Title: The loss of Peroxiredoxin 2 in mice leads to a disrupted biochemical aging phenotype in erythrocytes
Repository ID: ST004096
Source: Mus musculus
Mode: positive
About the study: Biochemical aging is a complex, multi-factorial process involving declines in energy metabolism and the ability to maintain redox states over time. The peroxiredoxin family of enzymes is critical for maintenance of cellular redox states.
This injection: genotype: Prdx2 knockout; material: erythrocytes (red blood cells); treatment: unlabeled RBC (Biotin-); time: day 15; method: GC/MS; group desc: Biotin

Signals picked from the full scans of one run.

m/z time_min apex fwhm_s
131.1 12.41 6.9e4 2
83.1 12.41 6.9e4 1
103.2 12.41 1.4e5 2
65.0 12.41 1.1e5 1
299.3 12.41 8.2e4 2
85.3 12.41 7.7e4 2
115.0 12.41 6.5e4 1
74.1 12.42 9.7e4 4
96.2 12.42 7.3e4 2
131.6 12.42 6.1e4 1
206.3 12.44 1.3e5 3
146.9 12.45 2.6e5 2
221.1 12.46 8.8e4 2
282.2 12.47 7.7e4 2
72.4 12.48 1.1e5 4
96.1 12.48 8.3e4 3
193.0 12.48 6.4e4 1
206.6 12.49 2.0e5 2
299.1 12.49 1.0e5 3
86.2 12.50 6.7e4 1
217.2 12.51 1.4e5 2
133.0 12.51 1.2e5 2
204.3 12.51 8.8e4 1
148.1 12.51 7.9e4 5
205.1 12.51 7.1e4 3
206.3 12.54 1.1e5 3
76.8 12.54 8.2e4 5
72.2 12.54 7.2e4 3
341.1 12.56 7.4e4 2
282.1 12.56 6.1e4 5
146.6 12.56 1.1e5 2
69.1 12.57 8.1e4 2
56.2 12.57 6.5e4 2
78.0 12.59 1.4e5 2
119.1 12.59 1.2e5 1
95.1 12.59 1.2e5 1
120.2 12.59 1.1e5 1
121.0 12.59 1.1e5 1
92.2 12.59 1.1e5 2
105.2 12.59 1.1e5 2
131.2 12.59 1.0e5 2
93.1 12.59 2.8e5 1
80.1 12.59 2.7e5 1
91.1 12.59 2.7e5 1
77.0 12.59 2.6e5 1
55.1 12.59 2.3e5 1
117.1 12.59 2.3e5 1
106.2 12.59 2.0e5 1
129.1 12.59 1.8e5 1
133.3 12.59 1.8e5 1
74.1 12.59 1.7e5 3
105.0 12.59 1.7e5 2
81.2 12.59 1.5e5 1
78.2 12.59 1.3e5 2
66.1 12.59 1.2e5 1
150.1 12.59 1.1e5 2
72.1 12.59 9.6e4 1
54.2 12.59 9.2e4 2
68.2 12.59 8.9e4 1
107.1 12.59 8.5e4 1
132.1 12.59 8.1e4 1
148.2 12.59 7.9e4 2
149.1 12.59 7.5e4 2
130.1 12.59 6.3e4 1
116.2 12.59 6.2e4 2
96.1 12.60 7.9e4 4
221.2 12.60 7.7e4 1
190.2 12.60 6.3e4 1
146.6 12.60 1.3e5 2
145.7 12.60 7.3e4 2
72.6 12.61 2.1e5 1
206.2 12.61 9.5e4 3
193.0 12.61 6.3e4 3
191.1 12.62 8.9e4 2
257.6 12.62 8.8e4 1
205.6 12.62 6.1e4 4
258.3 12.62 2.8e5 1
280.6 12.63 9.0e4 1
283.2 12.63 6.5e4 2
206.6 12.65 2.6e5 2
133.0 12.65 8.8e4 6
95.0 12.65 1.0e5 1
67.1 12.65 7.5e4 1
341.1 12.65 6.2e4 1
298.3 12.65 6.2e4 1
129.0 12.66 9.2e4 2
56.2 12.66 6.8e4 2
148.2 12.67 8.5e4 1
71.7 12.67 7.9e4 3
221.2 12.69 8.5e4 4
59.2 12.69 6.7e4 1
57.2 12.69 1.0e5 1
96.2 12.70 9.9e4 3
299.1 12.71 1.5e5 1
318.3 12.71 1.0e5 2
315.2 12.71 7.3e4 1
132.9 12.72 1.0e5 2
282.1 12.73 6.6e4 5
133.2 12.74 7.8e4 3
221.2 12.76 6.9e4 2
92.7 12.76 6.9e4 2
341.1 12.76 7.2e4 5
145.3 12.77 6.5e4 2
96.0 12.77 6.2e4 3
282.2 12.78 1.0e5 2
145.8 12.79 7.3e4 1
149.1 12.79 6.6e4 3
79.0 12.80 6.2e4 3
96.2 12.80 1.0e5 1
299.2 12.81 1.6e5 3
190.4 12.81 7.7e4 3
217.2 12.81 6.3e4 2
77.0 12.81 8.6e4 8
74.1 12.83 9.8e4 12
206.5 12.84 1.6e5 2
204.2 12.85 1.4e5 1
205.3 12.85 1.4e5 1
129.1 12.85 9.3e4 1
148.1 12.85 9.2e4 4
146.2 12.85 7.3e4 5
245.2 12.85 2.9e5 1
193.1 12.86 8.2e4 3
209.1 12.86 1.2e5 3
206.2 12.87 9.9e4 5
221.2 12.87 7.9e4 3
55.1 12.88 7.6e4 2
56.1 12.88 7.4e4 2
355.2 12.89 9.4e4 1
205.7 12.89 6.1e4 2
280.3 12.89 6.9e4 3
309.3 12.90 6.1e4 1
96.0 12.92 1.2e5 2
341.1 12.92 8.2e4 2
133.1 12.93 1.2e5 4
146.1 12.93 6.1e4 4
280.7 12.94 1.0e5 2
72.3 12.95 1.5e5 3
191.1 12.95 1.0e5 3
67.1 12.95 6.3e4 1
148.2 12.95 8.3e4 4
146.5 12.95 6.9e4 2
149.1 12.96 6.3e4 3
205.3 12.97 7.5e4 2
204.3 12.97 1.7e5 1
155.9 12.97 8.5e4 1
203.5 12.97 6.4e4 2
340.7 12.97 6.1e4 3
281.1 12.98 1.8e5 21
193.3 12.99 8.8e4 3
57.1 13.00 1.2e5 1
72.1 13.00 8.4e4 3
206.1 13.01 8.5e4 5
300.3 13.02 6.4e4 1
145.0 13.02 7.1e4 2
341.2 13.02 9.8e4 5
149.0 13.04 8.1e4 3
191.1 13.04 1.2e5 5
95.1 13.06 7.6e4 1
206.4 13.06 1.6e5 3
119.2 13.06 1.0e5 2
70.1 13.06 9.6e4 1
118.0 13.06 6.8e4 1
69.1 13.07 2.8e5 1
90.1 13.07 2.6e5 1
77.0 13.07 2.0e5 1
78.0 13.07 1.7e5 1
79.1 13.07 1.5e5 1
85.2 13.07 1.5e5 1
117.2 13.07 1.3e5 1
56.1 13.07 1.2e5 1
103.2 13.07 1.1e5 1
118.8 13.07 1.1e5 2
134.1 13.07 1.1e5 2
131.1 13.07 9.7e4 1
83.1 13.07 9.3e4 1
106.0 13.07 9.3e4 1
328.1 13.07 8.8e4 1
67.1 13.07 7.7e4 1
89.1 13.07 6.1e4 1
71.1 13.07 2.9e5 1
65.1 13.07 1.3e5 1
72.1 13.07 8.9e4 1
193.1 13.07 7.6e4 3
355.2 13.07 6.9e4 6
78.6 13.07 6.2e4 2
283.2 13.07 6.1e4 2
221.2 13.08 8.6e4 2
372.3 13.09 9.3e4 1
374.2 13.10 9.2e4 1
342.1 13.10 7.1e4 1
57.1 13.11 1.4e5 1
148.1 13.11 1.2e5 7
96.1 13.12 1.1e5 1
340.9 13.12 7.8e4 3
66.1 13.12 7.3e4 1
92.6 13.15 1.0e5 3
132.9 13.15 9.3e4 4
149.1 13.15 6.1e4 2
131.9 13.15 7.1e4 1
283.1 13.16 7.8e4 3
355.1 13.16 7.0e4 3
74.1 13.16 1.4e5 8
79.1 13.17 1.4e5 1
119.2 13.17 8.7e4 2
131.1 13.17 8.4e4 2
93.1 13.17 1.2e5 2
116.8 13.17 9.3e4 2
78.1 13.17 6.5e4 2
192.8 13.17 1.0e5 2
95.0 13.17 6.8e4 3
72.1 13.18 1.1e5 2
341.1 13.18 1.2e5 3
69.1 13.19 6.4e4 3
132.3 13.19 6.5e4 2
135.3 13.19 6.1e4 2
55.1 13.19 1.1e5 3
95.2 13.19 8.3e4 3
91.1 13.19 7.3e4 2
342.1 13.19 6.2e4 1
146.7 13.20 1.2e5 2
67.2 13.20 8.8e4 2
128.9 13.20 7.8e4 7
191.1 13.21 1.2e5 3
206.6 13.21 2.8e5 2
129.2 13.22 7.8e4 5
327.1 13.23 7.7e4 3
77.0 13.23 1.4e5 2
315.0 13.24 7.0e4 2
299.1 13.24 1.5e5 5
280.7 13.24 7.2e4 1
311.8 13.25 7.3e4 1
221.1 13.25 1.5e5 1
311.3 13.25 1.3e5 2
205.5 13.25 1.1e5 1
429.1 13.25 9.3e4 1
341.2 13.25 8.9e4 1
146.3 13.26 8.2e4 3
312.6 13.26 6.9e4 2
342.3 13.26 6.8e4 2
340.9 13.27 1.1e5 3
66.0 13.28 6.4e4 1
117.0 13.28 1.2e5 1
95.8 13.28 6.5e4 1
132.3 13.28 6.3e4 2
192.1 13.28 6.1e4 5
191.0 13.29 1.1e5 4
193.2 13.29 6.7e4 2
206.6 13.29 2.6e5 1
325.0 13.29 6.6e4 2
191.2 13.32 1.1e5 2
282.2 13.32 1.1e5 3
149.2 13.32 8.3e4 1
267.1 13.32 7.3e4 2
429.1 13.32 6.1e4 5
206.1 13.33 1.2e5 6
146.2 13.33 8.7e4 1
156.1 13.34 7.8e4 2
77.4 13.34 6.6e4 2
132.5 13.34 7.9e4 2
361.3 13.34 6.8e4 1
190.9 13.34 1.8e5 2
283.2 13.35 7.2e4 5
314.2 13.35 6.3e4 2
355.2 13.36 1.0e5 3
273.2 13.36 1.6e5 1
275.4 13.36 7.1e4 1
131.9 13.37 7.6e4 1
156.1 13.37 1.6e5 2
148.1 13.37 1.4e5 1
186.3 13.37 1.1e5 1
128.3 13.37 1.1e5 2
149.1 13.37 9.2e4 2
548.4 13.37 8.5e4 1
130.6 13.37 7.9e4 1
91.1 13.37 6.1e4 1
281.5 13.37 1.6e5 1
72.0 13.37 1.5e5 1
133.1 13.37 1.4e5 4
127.7 13.37 9.1e4 2
132.2 13.38 1.1e5 2
55.1 13.38 9.9e4 6
313.2 13.39 7.3e4 2
72.4 13.39 1.5e5 1
77.3 13.39 7.0e4 1
326.7 13.39 7.1e4 2
310.8 13.39 6.9e4 2
96.1 13.40 1.2e5 2
146.2 13.41 7.8e4 2
59.1 13.41 7.2e4 3
206.2 13.41 1.4e5 3
192.7 13.41 8.9e4 3
190.8 13.42 1.2e5 1
340.6 13.42 9.3e4 2
77.0 13.42 7.1e4 10
324.6 13.42 6.8e4 1
211.1 13.42 6.2e4 1
57.2 13.43 6.8e4 3
95.0 13.43 6.7e4 11
119.0 13.43 6.4e4 6
267.2 13.44 7.1e4 3
132.7 13.44 6.5e4 4
193.1 13.44 9.5e4 3
205.8 13.46 1.2e5 1
221.2 13.46 1.1e5 4
429.2 13.46 8.8e4 1
189.9 13.46 6.9e4 2
146.2 13.47 7.8e4 3
71.8 13.47 8.1e4 4
355.1 13.47 7.1e4 2
72.4 13.48 1.6e5 2
327.0 13.48 7.3e4 3
325.1 13.49 7.6e4 1
300.5 13.49 6.7e4 2
179.1 13.49 6.4e4 2
326.1 13.50 7.9e4 1
131.0 13.52 6.7e4 2
191.1 13.53 1.8e5 2
103.0 13.53 7.4e4 1
193.2 13.54 1.0e5 2
69.3 13.54 6.5e4 1
190.5 13.54 7.6e4 2
148.2 13.54 1.1e5 2
429.1 13.54 6.2e4 1
77.0 13.57 9.5e4 2
206.3 13.57 2.2e5 5
92.8 13.59 6.8e4 3
355.2 13.59 1.3e5 1
221.3 13.59 1.5e5 1
133.3 13.59 8.7e4 2
327.1 13.61 6.4e4 2
149.1 13.61 6.2e4 5
148.1 13.61 1.5e5 1
96.1 13.61 1.4e5 1
283.2 13.61 1.1e5 3
146.4 13.61 8.8e4 4
54.9 13.61 8.6e4 3
68.8 13.61 7.2e4 1
77.1 13.61 7.0e4 1
72.2 13.62 1.4e5 3
267.1 13.62 7.1e4 6
133.3 13.62 8.7e4 1
280.4 13.62 6.4e4 2
130.9 13.63 6.4e4 2
325.1 13.63 8.4e4 2
96.9 13.63 6.8e4 2
265.1 13.64 7.1e4 2
131.1 13.64 6.2e4 3
135.2 13.64 7.2e4 3
209.1 13.65 1.7e5 11
69.0 13.65 6.4e4 7
133.0 13.66 1.6e5 2
129.0 13.66 8.6e4 2
71.6 13.66 8.7e4 2
146.1 13.67 7.6e4 1
300.1 13.67 6.3e4 5
206.4 13.67 1.8e5 2
325.1 13.67 9.2e4 2
190.6 13.68 1.1e5 2
59.1 13.68 6.1e4 3
95.2 13.69 9.5e4 1
72.2 13.69 1.1e5 2
192.3 13.69 7.8e4 4
71.3 13.69 7.9e4 2
315.1 13.69 7.1e4 2
377.0 13.69 6.7e4 2
77.1 13.70 9.8e4 2
131.1 13.70 7.1e4 3
415.2 13.72 6.9e4 1
177.2 13.72 6.2e4 2
429.1 13.72 8.2e4 3
69.1 13.73 8.7e4 2
146.6 13.73 1.1e5 2
295.1 13.73 6.4e4 1
343.1 13.74 6.8e4 2
340.8 13.74 1.2e5 2
59.0 13.74 8.0e4 4
415.1 13.74 6.7e4 1
209.0 13.75 1.8e5 1
149.1 13.75 9.2e4 3
309.6 13.75 7.7e4 3
135.1 13.75 6.9e4 4
299.0 13.76 1.6e5 4
205.3 13.76 9.3e4 3
355.2 13.76 6.5e4 1
129.2 13.76 6.3e4 3
311.3 13.76 1.1e5 2
96.0 13.77 1.2e5 3
128.6 13.77 6.9e4 3
116.8 13.77 6.7e4 3
280.6 13.78 1.7e5 1
309.3 13.78 7.7e4 4
57.1 13.78 6.8e4 3
67.1 13.78 6.1e4 1
192.1 13.78 7.5e4 5
429.2 13.79 6.7e4 1
97.1 13.79 8.1e4 2
145.2 13.79 7.7e4 1
131.1 13.79 6.3e4 1
265.1 13.80 8.9e4 1
146.1 13.81 7.0e4 3
